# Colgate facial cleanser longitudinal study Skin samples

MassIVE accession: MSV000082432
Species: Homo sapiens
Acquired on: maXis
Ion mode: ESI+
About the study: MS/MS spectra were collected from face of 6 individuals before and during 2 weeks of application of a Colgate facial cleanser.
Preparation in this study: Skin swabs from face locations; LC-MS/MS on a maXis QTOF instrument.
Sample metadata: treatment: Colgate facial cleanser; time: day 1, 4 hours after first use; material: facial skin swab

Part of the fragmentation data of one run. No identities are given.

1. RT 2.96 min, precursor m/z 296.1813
| Mass | INTENSITY |
| ---: | ---: |
| 85.0273 | 442 |
| 86.0948 | 679 |
| 89.0575 | 936 |
| 158.1181 | 513 |
| 163.0701 | 1000 |
| 177.1081 | 853 |
| 181.0444 | 577 |
| 192.1478 | 436 |
| 197.1132 | 449 |
| 207.0715 | 513 |
| 221.1329 | 487 |
| 249.1617 | 474 |
| 277.1414 | 827 |
| 293.1523 | 474 |

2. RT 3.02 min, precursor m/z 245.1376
| Mass | INTENSITY |
| ---: | ---: |
| 89.0546 | 164 |
| 125.0844 | 267 |
| 169.0856 | 171 |
| 171.0934 | 123 |
| 180.1766 | 137 |
| 187.0832 | 274 |
| 189.1113 | 158 |
| 192.1403 | 185 |
| 198.1877 | 411 |
| 217.0746 | 182 |
| 227.1293 | 247 |
| 233.0865 | 301 |
| 243.2467 | 219 |
| 245.1352 | 1000 |

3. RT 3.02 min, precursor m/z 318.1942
| Mass | INTENSITY |
| ---: | ---: |
| 89.0597 | 564 |
| 99.0487 | 300 |
| 107.0627 | 350 |
| 123.0435 | 338 |
| 133.0862 | 1000 |
| 161.1018 | 217 |
| 167.0361 | 780 |
| 177.1117 | 499 |
| 178.1209 | 261 |
| 185.0993 | 231 |
| 198.0263 | 220 |
| 225.1008 | 223 |
| 227.1342 | 234 |
| 283.1461 | 478 |

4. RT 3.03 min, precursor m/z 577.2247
| Mass | INTENSITY |
| ---: | ---: |
| 121.0664 | 57 |
| 167.0678 | 56 |
| 168.0631 | 74 |
| 203.0803 | 60 |
| 229.9506 | 62 |
| 247.1184 | 62 |
| 263.1167 | 54 |
| 341.1439 | 63 |
| 381.1822 | 59 |
| 446.1172 | 58 |
| 561.1541 | 52 |
| 574.3473 | 91 |
| 575.1949 | 176 |
| 577.2330 | 1000 |

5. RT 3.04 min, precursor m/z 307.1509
| Mass | INTENSITY |
| ---: | ---: |
| 163.1068 | 60 |
| 165.0899 | 78 |
| 199.0811 | 106 |
| 201.0669 | 70 |
| 206.1302 | 87 |
| 211.0760 | 90 |
| 217.1134 | 75 |
| 244.0998 | 61 |
| 263.1050 | 72 |
| 288.1537 | 82 |
| 289.1598 | 96 |
| 291.1075 | 64 |
| 305.1322 | 77 |
| 307.1476 | 1000 |

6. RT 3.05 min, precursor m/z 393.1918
| Mass | INTENSITY |
| ---: | ---: |
| 137.0587 | 259 |
| 139.0241 | 98 |
| 167.0345 | 137 |
| 167.0696 | 1000 |
| 168.0709 | 215 |
| 204.1071 | 103 |
| 209.1197 | 100 |
| 231.1294 | 107 |
| 325.1413 | 119 |
| 355.1731 | 104 |
| 357.1682 | 154 |
| 375.1698 | 98 |
| 391.1940 | 100 |
| 393.1927 | 386 |

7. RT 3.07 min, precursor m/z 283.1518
| Mass | INTENSITY |
| ---: | ---: |
| 99.0410 | 162 |
| 107.0844 | 95 |
| 128.0804 | 109 |
| 137.0994 | 96 |
| 165.0905 | 110 |
| 178.9939 | 110 |
| 183.1151 | 115 |
| 199.0895 | 155 |
| 207.0995 | 106 |
| 221.0745 | 98 |
| 247.1525 | 175 |
| 265.1364 | 139 |
| 265.1952 | 98 |
| 283.1499 | 1000 |

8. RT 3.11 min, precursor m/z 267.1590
| Mass | INTENSITY |
| ---: | ---: |
| 97.0673 | 38 |
| 159.1041 | 47 |
| 167.1058 | 57 |
| 174.0594 | 49 |
| 185.1165 | 65 |
| 191.0996 | 62 |
| 207.1405 | 50 |
| 209.1174 | 290 |
| 210.1192 | 47 |
| 233.1462 | 65 |
| 249.1076 | 137 |
| 249.1500 | 178 |
| 265.1525 | 52 |
| 267.1555 | 1000 |

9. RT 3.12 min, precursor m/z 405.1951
| Mass | INTENSITY |
| ---: | ---: |
| 141.0911 | 173 |
| 163.0764 | 251 |
| 167.0684 | 1000 |
| 177.0896 | 216 |
| 233.0726 | 214 |
| 235.0908 | 183 |
| 263.0750 | 238 |
| 324.1308 | 157 |
| 331.1842 | 155 |
| 355.1484 | 269 |
| 369.2185 | 161 |
| 369.2662 | 228 |
| 382.1295 | 157 |
| 387.1747 | 493 |

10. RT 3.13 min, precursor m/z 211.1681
| Mass | INTENSITY |
| ---: | ---: |
| 97.9860 | 324 |
| 99.0362 | 273 |
| 109.0987 | 332 |
| 125.0898 | 245 |
| 133.0929 | 237 |
| 135.0772 | 261 |
| 135.1158 | 549 |
| 145.9874 | 320 |
| 149.0581 | 1000 |
| 167.0682 | 198 |
| 172.1332 | 300 |
| 175.1503 | 190 |
| 180.0296 | 190 |
| 193.1535 | 213 |

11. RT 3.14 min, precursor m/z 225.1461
| Mass | INTENSITY |
| ---: | ---: |
| 95.0879 | 156 |
| 101.0551 | 104 |
| 138.0907 | 116 |
| 140.0756 | 160 |
| 147.1116 | 96 |
| 164.1044 | 93 |
| 165.0926 | 147 |
| 172.1288 | 138 |
| 189.1240 | 198 |
| 191.0673 | 89 |
| 207.1087 | 100 |
| 207.1382 | 307 |
| 225.1439 | 1000 |

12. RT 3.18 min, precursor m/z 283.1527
| Mass | INTENSITY |
| ---: | ---: |
| 107.0798 | 243 |
| 121.1039 | 157 |
| 137.0543 | 150 |
| 166.0814 | 164 |
| 167.0635 | 124 |
| 177.0890 | 122 |
| 183.0963 | 232 |
| 187.1114 | 148 |
| 207.1478 | 119 |
| 214.1063 | 115 |
| 225.2239 | 130 |
| 238.0657 | 133 |
| 266.1420 | 117 |
| 283.1488 | 1000 |
